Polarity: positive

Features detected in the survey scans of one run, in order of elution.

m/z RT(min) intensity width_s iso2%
201.120 2.12 1.9e1 4 -
241.149 2.13 3.7e1 6 -
203.138 2.16 3.9e1 2 -
568.133 2.19 5.4e1 5 -
203.077 2.20 5.0e1 3 -
568.123 2.21 3.9e1 4 -
130.965 2.22 4.3e1 10 -
141.957 2.23 4.4e1 18 -
269.107 2.23 3.3e1 4 -
189.118 2.23 2.0e1 3 -
141.954 2.25 3.6e1 6 -
113.960 2.25 3.6e1 4 -
201.118 2.25 1.5e1 3 -
120.078 2.26 1.5e1 8 -
352.109 2.27 1.8e1 2 -
186.956 2.27 2.7e1 4 -
113.964 2.29 3.7e1 4 -
109.026 2.30 1.7e1 4 -
356.013 2.31 3.5e1 6 -
189.121 2.32 6.8e1 3 -
286.140 2.32 4.9e1 4 -
388.213 2.33 6.6e1 4 -
128.950 2.35 3.8e1 33 -
139.036 2.35 2.9e1 4 -
141.049 2.36 1.9e1 3 -
109.029 2.37 1.9e1 2 -
423.138 2.40 3.8e1 3 -
318.170 2.40 2.5e1 4 -
336.045 2.42 5.4e1 3 -
121.084 2.42 4.8e1 3 -
300.155 2.42 2.7e1 3 -
535.115 2.42 2.1e1 3 -
215.140 2.43 2.8e1 4 -
130.963 2.44 3.5e1 12 -
375.182 2.44 2.0e1 6 -
169.045 2.44 5.8e1 4 -
187.058 2.44 3.4e1 4 -
281.110 2.45 2.3e1 3 -
145.932 2.45 1.7e1 5 -
130.963 2.49 3.8e1 3 -
